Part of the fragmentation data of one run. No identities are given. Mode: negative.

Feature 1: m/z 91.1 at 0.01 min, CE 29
strong (>30%): 90.7
weak (<5%): 71.0

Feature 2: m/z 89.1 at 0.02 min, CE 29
strong (>30%): 88.8
medium (5-30%): 87.9

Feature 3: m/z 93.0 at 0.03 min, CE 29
strong (>30%): 92.7
weak (<5%): 73.9

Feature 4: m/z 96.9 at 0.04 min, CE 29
strong (>30%): 96.7
weak (<5%): 52.6

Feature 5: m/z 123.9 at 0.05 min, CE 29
strong (>30%): 61.8 79.5 123.9
medium (5-30%): 59.8 103.8 104.8
weak (<5%): 76.7 81.7 91.8 92.8 105.9

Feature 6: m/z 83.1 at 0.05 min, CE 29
strong (>30%): 82.8

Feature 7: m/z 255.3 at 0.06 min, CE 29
strong (>30%): 236.9 255.2
medium (5-30%): 129.1 171.1 183.4 191.4 211.1 212.2 212.9 238.3
weak (<5%): 127.9 144.1 149.4 195.0 210.2 225.1 227.2 231.0 240.1

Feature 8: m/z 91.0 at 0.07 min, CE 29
strong (>30%): 90.8
weak (<5%): 88.9

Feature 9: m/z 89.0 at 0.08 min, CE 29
strong (>30%): 88.9
medium (5-30%): 87.7

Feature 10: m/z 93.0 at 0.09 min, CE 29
strong (>30%): 92.8
weak (<5%): 72.9

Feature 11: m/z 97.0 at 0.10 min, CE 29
strong (>30%): 96.9
weak (<5%): 52.7

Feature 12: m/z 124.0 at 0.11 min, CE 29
strong (>30%): 61.8 79.7 123.9
medium (5-30%): 92.8 104.8
weak (<5%): 102.9 103.8

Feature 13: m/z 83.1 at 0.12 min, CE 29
strong (>30%): 82.8

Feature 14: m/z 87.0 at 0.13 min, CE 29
strong (>30%): 86.8
medium (5-30%): 85.9

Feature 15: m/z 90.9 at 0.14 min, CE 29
strong (>30%): 90.8
weak (<5%): 60.9 71.0

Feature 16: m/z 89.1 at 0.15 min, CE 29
strong (>30%): 88.7
medium (5-30%): 87.8

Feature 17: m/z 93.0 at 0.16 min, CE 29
strong (>30%): 92.7
weak (<5%): 91.8

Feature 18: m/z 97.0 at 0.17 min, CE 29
strong (>30%): 96.7
weak (<5%): 52.7

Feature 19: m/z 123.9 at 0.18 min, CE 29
strong (>30%): 61.7 79.7 123.8
medium (5-30%): 78.8 104.8
weak (<5%): 80.9 90.5 91.9 120.8

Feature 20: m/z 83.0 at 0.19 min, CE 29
strong (>30%): 82.7

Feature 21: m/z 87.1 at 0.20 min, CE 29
strong (>30%): 86.8
medium (5-30%): 85.9

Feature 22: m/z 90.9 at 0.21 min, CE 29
strong (>30%): 90.3 90.9

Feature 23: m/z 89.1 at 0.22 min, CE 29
strong (>30%): 88.7
weak (<5%): 87.8

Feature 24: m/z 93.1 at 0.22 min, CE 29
strong (>30%): 92.9
weak (<5%): 91.9

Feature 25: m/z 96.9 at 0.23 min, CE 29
strong (>30%): 96.7
weak (<5%): 52.8

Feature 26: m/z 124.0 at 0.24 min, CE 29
strong (>30%): 61.7 79.7 123.8
medium (5-30%): 79.1 103.8 104.9 105.7
weak (<5%): 59.8 92.8

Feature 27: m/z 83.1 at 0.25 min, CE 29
strong (>30%): 82.8

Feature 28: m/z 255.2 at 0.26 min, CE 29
strong (>30%): 237.1 255.3
medium (5-30%): 192.1 211.2 234.3 253.3
weak (<5%): 142.1 146.9 153.0 171.0 193.1 209.8 213.2 225.3 226.1 228.7 235.4

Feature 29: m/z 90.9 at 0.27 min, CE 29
strong (>30%): 90.7
weak (<5%): 72.9

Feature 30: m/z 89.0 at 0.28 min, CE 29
strong (>30%): 88.8
medium (5-30%): 87.8

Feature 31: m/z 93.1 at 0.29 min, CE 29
strong (>30%): 92.8
weak (<5%): 59.9

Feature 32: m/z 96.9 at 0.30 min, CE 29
strong (>30%): 96.7
weak (<5%): 52.7

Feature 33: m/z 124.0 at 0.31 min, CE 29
strong (>30%): 61.7 79.6 123.9
medium (5-30%): 105.0
weak (<5%): 59.9 71.3 80.8 92.7 103.6 105.8

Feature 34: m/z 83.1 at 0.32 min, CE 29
strong (>30%): 82.8

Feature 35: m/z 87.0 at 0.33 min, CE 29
strong (>30%): 86.8
medium (5-30%): 85.8

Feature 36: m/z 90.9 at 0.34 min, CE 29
strong (>30%): 90.8
medium (5-30%): 90.0

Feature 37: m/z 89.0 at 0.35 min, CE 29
strong (>30%): 88.7
medium (5-30%): 87.7

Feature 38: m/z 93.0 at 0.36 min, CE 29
strong (>30%): 92.8
medium (5-30%): 91.9

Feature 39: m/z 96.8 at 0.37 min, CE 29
strong (>30%): 96.7
weak (<5%): 52.6

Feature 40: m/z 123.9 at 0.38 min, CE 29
strong (>30%): 61.7 79.6 123.7
medium (5-30%): 104.0 104.7
weak (<5%): 81.8 91.9

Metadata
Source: Nicotiana tabacum
Preparation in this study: Lyophilized leaf (6 mg) extracted in methanol with recovery standards on a MicroLab STAR system; split for LC and GC. LC-MS on Thermo LTQ in positive and negative ion modes.
Material: leaf
Strain: White Burley
Method: LC-MS negative ion mode, Thermo LTQ
Dataset: M-CMV infected Nicotiana tabacum
